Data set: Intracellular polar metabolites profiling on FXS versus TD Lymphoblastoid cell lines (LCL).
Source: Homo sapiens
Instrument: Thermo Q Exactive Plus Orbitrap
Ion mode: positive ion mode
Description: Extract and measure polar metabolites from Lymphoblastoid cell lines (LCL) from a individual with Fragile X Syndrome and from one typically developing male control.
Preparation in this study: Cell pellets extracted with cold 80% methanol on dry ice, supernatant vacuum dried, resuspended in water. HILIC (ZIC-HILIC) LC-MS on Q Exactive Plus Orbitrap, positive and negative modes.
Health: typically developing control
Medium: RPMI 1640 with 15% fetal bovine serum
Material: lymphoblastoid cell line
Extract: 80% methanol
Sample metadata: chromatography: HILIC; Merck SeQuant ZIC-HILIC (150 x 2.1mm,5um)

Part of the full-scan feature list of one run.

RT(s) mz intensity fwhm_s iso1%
6 199.170 3.5e4 39 -
7 160.076 2.5e4 9 -
10 207.018 5.0e4 20 -
10 193.002 4.2e4 15 -
10 217.159 3.3e4 20 -
12 162.112 2.7e4 13 -
13 206.118 2.5e4 15 -
13 237.169 2.3e4 10 -
15 432.280 3.1e4 15 -
15 163.087 2.9e4 6 -
15 262.144 2.8e4 35 -
16 119.086 9.5e4 13 -
16 144.066 4.4e4 23 -
16 208.100 3.3e4 45 -
16 105.045 3.3e4 19 -
16 169.097 3.0e4 19 -
16 189.148 2.2e4 9 -
18 114.092 4.0e5 32 -
18 197.128 2.6e4 15 -
19 191.164 2.5e4 16 -
20 154.990 7.1e4 22 -
20 230.175 3.0e4 7 -
20 235.913 3.0e4 12 -
20 380.337 2.8e4 10 -
20 220.061 2.7e4 13 -
20 244.098 2.7e4 10 -
22 132.089 4.1e4 96 -
22 213.094 2.0e4 17 -
23 304.300 3.3e4 20 -
23 443.334 3.2e4 13 -
23 200.128 3.1e4 10 -
25 130.163 3.2e4 35 -
25 70.066 2.8e4 33 -
26 94.046 3.5e4 23 -
26 188.005 2.8e4 16 -
26 185.111 2.8e4 28 -
26 327.381 2.7e4 10 -
28 125.082 4.5e4 64 -
28 163.087 4.4e4 28 -
28 94.930 4.2e4 12 -
